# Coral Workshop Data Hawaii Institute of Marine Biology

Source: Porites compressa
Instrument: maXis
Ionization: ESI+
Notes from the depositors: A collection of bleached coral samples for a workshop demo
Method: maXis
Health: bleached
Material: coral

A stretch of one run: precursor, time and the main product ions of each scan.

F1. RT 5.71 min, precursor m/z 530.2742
strong (>30%): 275.1202 211.2008 285.2393
medium (5-30%): 213.1675 293.0544 472.8685 296.1402 215.1830 193.2081 473.3014 500.8152 194.1608 257.1826 396.9010 449.2393 274.0406 303.2491 427.0420 228.0605 250.1720 387.8382 474.2578 509.9915 105.0694 123.1110 239.1807 412.8581 483.8327 175.1528 229.2010 186.1343 212.2068 473.2456 259.2081 216.1474 275.1618

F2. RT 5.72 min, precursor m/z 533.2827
strong (>30%): 474.2605 531.3692 371.2318 392.8349 135.0089 161.1326 204.0529 275.1222 531.2316 374.8806 397.0232 260.0857 277.1125 147.0379 442.8498 531.3004 293.0518 203.0931 280.1754 357.1846 175.9884 392.8665 405.1619 371.1983 203.0478 419.8255 508.8226 184.0815 266.0507 506.8224 185.0630 231.0784 185.0395 447.2329 491.9288 513.3668

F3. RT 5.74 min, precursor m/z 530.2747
strong (>30%): 414.3306 440.9547 285.2466 333.1296 359.3581 502.8428 446.8500 462.2173 474.2665 266.8921 174.1241 450.0150 485.8125 392.3144 258.1987 129.0636 248.8794 474.9992 508.8271 507.8041 505.2376 320.8904 412.8654 469.2997 326.8788 434.8867 441.1051 442.1632 464.7666 434.8452 449.3355 460.2000

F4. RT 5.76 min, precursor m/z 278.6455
strong (>30%): 184.0735
medium (5-30%): 181.0263 125.0012 104.1085 240.1008 112.9922 166.0639 185.0764 180.9568 162.9465 230.9632 158.0476 226.0206 121.1094 230.9406 264.0591 146.0114 200.9431 92.0521 163.0112 134.9392 121.0218 172.9543 219.0753 131.0197 105.1160 240.0373 190.0503 102.9744 193.9661

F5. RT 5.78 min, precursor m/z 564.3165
strong (>30%): 146.9821 505.2321
medium (5-30%): 381.2411 359.2606 506.2415 382.2365 189.1680 564.3184 482.2394 486.8392 106.0711 133.1037 201.1662 361.2522 275.0489 383.6784 104.1064 180.0695 501.2773 185.1306 329.1280 135.0851 482.7684 385.1418 465.1698 164.9875 187.1501 204.0409 311.0280 358.2873 377.9694 159.0827 386.1226 396.2897 510.9164 403.1412

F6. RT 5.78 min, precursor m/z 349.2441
strong (>30%): 215.1804 117.0715 105.0699 159.1181 131.0869 161.1369 147.1170 119.0869 145.1011 129.0709 229.1969 91.0545 213.1621 157.1020 133.1012 173.1349 121.1007 169.0968 95.0861 135.1163 197.1336 132.0940 93.0707
medium (5-30%): 257.1855 211.1489 230.1953 141.0700 185.1317 214.1619 183.1172 149.0944 143.0868 149.1340 168.0977 239.1793 187.1407

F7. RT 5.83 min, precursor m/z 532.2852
strong (>30%): 394.8253 163.1471 276.1361 395.8542 150.0966 365.0583 318.1476 275.1161 209.0035 263.1242 272.9111 351.2628 403.6610 319.0321 388.3628 461.0157 462.9063 117.0745 277.2118 263.1726 132.1086 416.9515 241.2004 333.2319 456.8206 311.1509 383.8344 472.2186 511.3350 527.2026

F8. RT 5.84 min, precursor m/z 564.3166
strong (>30%): 505.2332 104.1080 146.9821 506.2354
medium (5-30%): 359.2514 381.2359 507.2354 524.2636 105.1115
weak (<5%): 382.6611 462.3063 332.0692 124.0863 245.1319 243.0006 302.0901 504.1279 479.1975 410.6799 342.1981 221.0220 405.8144 133.0961 204.0553 246.0457 360.2610 505.1070 131.0928 261.0168 445.3401 505.1606 543.2189 264.0673 504.9951 509.7693 232.0531

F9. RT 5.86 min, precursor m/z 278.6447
strong (>30%): 134.9456 136.9299 133.0983 212.9188 184.0732 131.0021 213.2217 112.9934 212.9486 158.9418 239.9404 198.9308 230.9325 240.0421 156.0359 205.9243 104.1040 152.9911 186.0791 194.9370 198.9673 134.0436 166.0702 201.0049 242.0691 159.1200 103.9824 154.9428 221.1177 255.1276 142.9660 181.0238 109.0241 182.9460 169.0922 203.0188

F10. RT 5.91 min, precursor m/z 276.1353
strong (>30%): 131.0019 180.9527 156.0380 253.1118 149.0157 175.0263 147.0306
medium (5-30%): 133.0598 194.9088 235.0939 167.0238 194.9438 212.9249 227.0292 195.9122 203.0239 245.0268 155.9161 95.0880 92.0561 235.0161 117.0784 177.0030 233.0386 253.1521 128.0236 259.9673 99.9915 259.1144 194.9741 178.9393 160.9307 191.0262 217.0360 240.9011 228.0183

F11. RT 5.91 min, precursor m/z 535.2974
strong (>30%): 104.1083 185.0389 277.1460 533.2617 252.1399 132.1050 412.3889 133.0874 246.0840 312.8458 378.8993 407.4570 370.8845 432.1608 462.8814 117.0531 291.0456 373.2376 119.0880 533.2954 195.1047 313.0570 533.2065 101.0310 259.1016 342.2213 428.4000 364.8611 475.2601 193.1001 133.1195 426.5155 517.8096 296.1743 321.1191
medium (5-30%): 423.2543

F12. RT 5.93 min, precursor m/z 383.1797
strong (>30%): 228.0563 156.0372 262.9317 293.0506 159.0042 302.1485 261.0236 344.1969
medium (5-30%): 221.1157 287.0762 250.0801 367.1935 302.8949 313.2079 219.0578 161.0315 184.1045 229.0950 238.0645 237.0665 313.1305 318.1370 183.0003 145.0944 300.0774 336.8630 366.0704 381.1372 208.9718 277.0726 303.1465 342.9206 361.2733 191.0410 135.1209 305.1039

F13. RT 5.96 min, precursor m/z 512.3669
strong (>30%): 104.1074 132.1036
medium (5-30%): 105.1130 355.1274 355.0661 416.8781 159.0023 267.1748 135.0041 448.8249 494.3503 364.0663 107.0901 122.1036 179.1094 430.7678 451.4892 184.0720 309.0480 362.2421 407.8540 420.3351 186.0170 477.8267 132.1246 370.9220 207.0973 332.2110 457.2458 267.1524 394.2361 171.0182 259.2132 470.1922 242.9931 385.7706

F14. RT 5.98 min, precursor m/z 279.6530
strong (>30%): 240.0993 184.0730 104.1085 136.9320 162.9476 124.9994 178.9443 229.1039 228.0148 257.1475
medium (5-30%): 133.0297 198.9649 235.1071 192.9463 185.0741 110.9822 149.0330 161.9975 181.0174 233.0731 265.1391 203.0731 232.9425 250.1146 95.0898 253.1172 195.0598 204.9036 112.9887 134.9463 158.0602 219.9436 273.0030

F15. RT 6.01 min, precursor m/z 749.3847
strong (>30%): 749.3770
medium (5-30%): 531.2379 704.2950 590.2846 385.2744 507.2524 146.9792 654.3317 132.9861 267.1098 599.7363 592.2687 685.7225 288.0413 473.7983 241.1663 576.0688 366.0056 731.2646 633.0051 443.0339 509.2220 566.2946 602.1805 639.7122 602.1072 585.7194 566.3278 584.7613 434.8699 552.8450 407.2434 747.4259 678.0468 728.2303 745.4684

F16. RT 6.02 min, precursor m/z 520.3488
strong (>30%): 184.0736
medium (5-30%): 213.1002 356.1396 125.0994 398.8055 186.0795 341.2273 359.2900 367.2097 379.8405 344.0122 400.1579 302.1459 440.9795 462.7778 466.1962 303.1707 369.2070 443.7756 300.8259 185.0763 189.0093 401.8437 177.9819 349.2440 104.1125 357.1355 358.9167 432.8305 201.0392 245.9399 304.1313 377.9694 404.7932 275.0423 338.2890

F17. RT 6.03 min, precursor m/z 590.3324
strong (>30%): 146.9832 531.2510 385.2744
medium (5-30%): 407.2537 532.2511 408.2579 386.2781 533.2627 387.2796 367.1872 104.1062 240.0969 405.2969
weak (<5%): 166.0605 406.2921 139.0789 210.1387 408.1866 137.1028 397.1860 175.1209 184.0747 93.0747 222.9677 160.1262 199.1477 148.1186 523.2396 487.2222 212.0442 316.9563 332.8937 418.7621 302.0735 157.1035 164.9903

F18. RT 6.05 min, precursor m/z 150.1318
strong (>30%): 135.1044 134.0978
medium (5-30%): 120.0810 136.1073 150.1286 108.0854 97.9916 137.0981
weak (<5%): 121.0820 93.0689 142.1301 116.9282 133.0819 106.0657 91.0563 94.0680 124.0134 137.1167 122.1016 133.9588 107.0698 148.1113 95.0802 117.9439 119.0640 106.9955 107.0964 136.9187 137.0701 110.9739 135.9447 138.0271

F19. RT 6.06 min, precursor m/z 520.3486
strong (>30%): 184.0751 104.1079
medium (5-30%): 520.3419 185.0775 125.0014 337.2722 502.3258
weak (<5%): 338.2807 105.1121 166.0656 340.3055 321.9574 181.0350 241.1047 328.0710 182.0808 246.0431 435.2480 258.1189 444.9044 383.1838 431.2589 443.2421 460.6571 199.0341 336.9034 414.6548 406.8462 411.8552 232.0506 259.1142 300.9918 339.2675 449.3188 134.9996 406.0438

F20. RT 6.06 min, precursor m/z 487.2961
strong (>30%): 399.2351 459.3424 218.9474 355.8432 359.1658 366.0706 376.8524 422.8977 396.8568 392.8271 224.1042 104.1106 241.0862 123.0402 308.9119 462.7610 366.3715 260.8759 426.8316 443.2269 184.0762 418.8068 390.8731 380.8654 441.3351 443.1766 444.1953 378.9957 417.1427 395.2018 331.2109 391.7944 414.6540 276.8939 416.9923
medium (5-30%): 325.2366

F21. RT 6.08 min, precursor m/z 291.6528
strong (>30%): 184.0731 104.1085 240.1000 192.9586 131.0008 162.9465
medium (5-30%): 112.9946 210.9655 91.0581 185.0827 136.9314 285.9442 253.1073 180.9586 145.1087 185.0466 184.1786 222.0245 132.1063 167.0466 158.0376 115.0526 133.1043 163.0238 193.9605 105.0691 283.1343 93.0707 217.0548 231.0711 124.9995 153.0145 210.0837 231.1236 235.1223 248.9200

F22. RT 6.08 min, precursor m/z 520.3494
strong (>30%): 184.0751
medium (5-30%): 104.1066 185.0737 125.0002 109.0306 502.3332 481.2477 293.1026 363.1745 356.8835 457.1607 133.1039 233.1491 312.8099 364.8642 416.8293 182.9975 201.1690 229.1973 499.1229 289.2516 379.2162 132.0903 259.1073 149.1326 336.9103 337.2715 367.1899 375.1810 259.2837
weak (<5%): 93.0726 487.1377 393.8450 150.1380 177.1571 440.7955

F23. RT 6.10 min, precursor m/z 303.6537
strong (>30%): 184.0738 162.9474 112.9901 104.1084
medium (5-30%): 136.9324 181.0302 240.1009 180.9611 118.9216 125.0012 132.1001 254.9952 228.9737 212.2389 210.9712 130.0251 224.1044 236.9875 133.1015 165.0276 265.1068 91.0556 145.0966 167.0439 117.0686 198.9605 240.0331 139.0325 182.0226 226.0171 220.9924 179.0390 217.0546 158.0386 162.1570 192.9553

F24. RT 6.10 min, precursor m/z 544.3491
strong (>30%): 184.0735
medium (5-30%): 104.1084 124.9999 526.3205 185.0762 105.1129 166.0576
weak (<5%): 357.0449 258.1139 104.0657 527.3346 374.8223 146.9865 359.8557 367.0187 424.4740 199.0377 395.4776 442.4848 385.2584 410.9018 235.0306 394.0185 391.8685 361.2590 428.8561 531.2445 432.8383 451.9965 504.3962 514.5074 462.3492 484.2371 184.1082 361.2879 514.2998

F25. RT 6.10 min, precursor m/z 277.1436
strong (>30%): 156.0357 131.0002 160.0025 147.0291 149.0166
medium (5-30%): 203.0187 183.9097 173.0136 186.9218 119.0175 243.1078 112.9944 111.0209 132.0307 182.0026 157.0334 194.9325 256.9398 139.0340 191.0236 201.9260 213.9228 154.0723 213.8996 254.9309 143.0043 99.9913 269.9206 125.0036 239.0660 132.0078 141.9996 200.9572 234.9147 242.9185 179.9198

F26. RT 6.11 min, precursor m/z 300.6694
strong (>30%): 104.1067 234.1333 184.0764 112.9955 132.1031
medium (5-30%): 256.0028 190.1456 170.0876 248.9481 195.9083 222.0914 246.9926 106.0710 240.0332 182.9920 162.9473 192.9545 283.0504 224.1008 119.0876 207.9084 260.8850 173.0645 121.1006 258.0896 137.0465 220.9333 263.0012 154.0080 172.1337 188.0418 233.9792 205.0117 236.9904 263.8863 98.9928

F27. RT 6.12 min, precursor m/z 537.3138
strong (>30%): 132.1004 457.0414 104.1133 236.1457 62.0896 218.0880 372.3798 331.1815 203.0560 420.5104 259.0754 271.0794 394.1254 159.1228 434.9984 133.1054 374.0677 427.2793 436.8516 343.2078 463.2400 344.0416 422.8030 447.1988 527.4490 184.9951 330.8520 469.8426 107.9692 305.1593 506.9653 343.1820 308.9080 354.8636 357.2368 393.1856

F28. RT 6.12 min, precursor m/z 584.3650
strong (>30%): 525.2781 526.2859
medium (5-30%): 518.3324 436.8723 481.2721 411.8829 300.9016 353.9344 513.3239 221.9996 480.2702 424.8269 500.7336 462.0842 425.2578 501.8609 494.8326 529.0041 564.4016 449.0609 574.0878 141.0099 421.8828 479.1064 303.2156 429.1572 490.8166 502.5968 222.0737 104.1084 293.0549 552.3441 171.0259 489.1162 371.9153 523.2296

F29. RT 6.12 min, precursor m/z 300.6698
strong (>30%): 104.1084 184.0745 186.9301 282.2816
medium (5-30%): 242.9496 254.9469 133.0384 252.1266 131.0037 203.9219 240.0960 283.8916 162.9521 212.9245 260.9012 234.8935 262.9310 234.1368 120.9868 215.0510 218.1351 240.1350 252.9426 296.0606 212.8561 231.9299 271.2695 276.1622 131.0892 149.0621 170.1136 296.9379 124.0797 237.2204 240.0395 132.1004

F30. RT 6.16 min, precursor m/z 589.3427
strong (>30%): 533.2609 104.1104 146.9847
medium (5-30%): 531.2639 387.2848 454.8406 390.8061 388.2765 247.0242 504.9557 184.0842 204.0386 322.2679 510.7367 485.2686 495.5593 568.7744 572.2778 586.8713 527.8425 481.2655 500.2042 532.2549 466.2995 476.8313 527.2869 559.7922 228.9535 519.3043 535.2526 504.4818 524.1910 576.4224 396.6901 526.2936 518.5517

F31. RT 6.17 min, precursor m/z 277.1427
strong (>30%): 131.0028 156.0358 147.0330 203.0248
medium (5-30%): 98.9780 112.9931 217.0374 149.0142 95.0878 150.0168 121.1030 143.0043 96.0118 191.0283 109.0804 247.1064 275.1662 209.0284 195.9077 134.9462 196.1089 111.0807 105.0732 203.0021 125.0214 133.0112 149.1313 179.0027 230.9510 167.0179 173.1300 192.9005 194.9399 200.9121 177.0084 183.9139

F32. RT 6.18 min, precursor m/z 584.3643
strong (>30%): 525.2811 526.2822
medium (5-30%): 527.2841 481.2504 482.2645 545.3479 425.2666 563.3860
weak (<5%): 104.1097 528.2909 544.3614 426.2696 431.3036 383.1364 299.0850 301.1759 274.1220 438.3459 482.8117 449.2167 398.1734 460.8186 470.8653 562.3678 105.1139 319.2169 368.1935 374.1483 149.0596 445.1933 499.2827 201.0503 484.2558 584.3634 171.0233 230.0053

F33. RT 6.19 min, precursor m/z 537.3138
strong (>30%): 393.2605 535.2888 465.9594 491.8310 104.1084 120.0931 458.8086 194.9346 372.8714 397.4907 376.2531 400.8170 346.0932 431.2044 267.0380 328.1930 468.1228 394.8604 513.1046 531.2996 337.0636 185.0383 270.8828 404.7968 438.9128 341.1976 331.2176 398.3760 139.0340 395.0424 499.8698 492.8687 132.0970 501.7939 529.4114 450.2127

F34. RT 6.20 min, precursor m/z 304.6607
strong (>30%): 184.0745 112.9923 192.9568 162.9452 136.9325 240.1008
medium (5-30%): 154.9427 91.0561 104.1084 224.1026 210.9684 228.9809 110.9758 119.0885 258.0456 133.0993 95.0878 104.9976 222.0202 167.0427 198.9715 107.0869 125.0013 254.9996 163.0198 185.0789 181.0256 180.9512 244.1453 147.0135 236.9826 158.0367 130.0283 148.1256 237.1191

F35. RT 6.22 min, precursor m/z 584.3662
strong (>30%): 525.2800 526.2853 544.3652 104.1098 518.3282
medium (5-30%): 425.2666 527.2929 462.0934 519.3273 437.2017 482.2487 460.2515 428.1690 519.7401 378.3839 533.2795 132.0950 305.1608 245.0858 262.0807 304.6663 313.2786 158.9674 178.9871 184.0735 363.9604 368.1946 400.0985 450.2009 459.2439 558.7760 105.1202 230.9908 483.7839 522.7889 525.0574

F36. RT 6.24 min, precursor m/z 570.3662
strong (>30%): 184.0747 104.1085
medium (5-30%): 552.3448 258.1103
weak (<5%): 185.0780 509.2676 105.1134 387.2912 166.0677 131.0895 553.3535 483.2440 554.3201 251.1671 184.1048 98.9803 180.1176 175.0339

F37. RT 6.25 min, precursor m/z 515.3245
strong (>30%): 459.2489 104.1081
medium (5-30%): 513.2946 478.3230 460.2532 449.7109 452.9961 449.2384 515.3307 213.0828 398.3129 485.7779 453.2779 453.0512 105.1140 454.2795 434.8451 445.9248 313.2759 459.3763 393.9400 457.2205 146.9847 336.8813 512.3661 462.3370 246.9429 422.8483 415.2100 269.1956 423.2495 430.8537 459.8328 382.8253 513.8041 473.1358

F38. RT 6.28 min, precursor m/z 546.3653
strong (>30%): 184.0750 104.1074
medium (5-30%): 258.1112 363.2841 185.0750 146.9860 134.9997 289.2554 187.0229 513.3129 107.0841 155.0152 349.1774 125.0003 364.2908 486.2809 186.0780 330.2844 147.1176 163.1498 146.0935 357.9449 413.1973 441.8412 515.8275 213.0946 530.3698 173.0230 163.0202 166.9105 347.1387 451.4855 377.2968 485.2575 525.1259 302.1981

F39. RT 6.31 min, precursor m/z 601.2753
strong (>30%): 268.9543 270.9915 135.1153 589.9953 171.0236 415.8514 253.9601 507.2082 298.9377 452.1371 598.2466 137.0212 405.2463 524.8342 443.2690 493.7804 289.0017 599.2653 313.2611 422.4315 489.2227 282.9875 324.2147 375.2432 420.9807 263.8481 335.1270 559.9717 244.9644 498.9281 503.1199 180.0804 264.8900 335.2290 466.9921 527.2077

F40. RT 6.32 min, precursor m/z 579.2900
strong (>30%): 353.2645 354.2707 341.0519
medium (5-30%): 230.9964 249.0030 313.2750 104.1106 353.0333 280.0057 273.1482 378.7054 161.0266 207.0003 375.0775 496.7434 425.2708 480.8295 176.9851 287.0124 413.2864 400.9152 279.2118 281.0191 426.8812 453.1321 511.1106 395.2686 342.0577 364.8762 472.8117 323.0476 373.1081 391.0701 355.2710 561.2625 242.9284
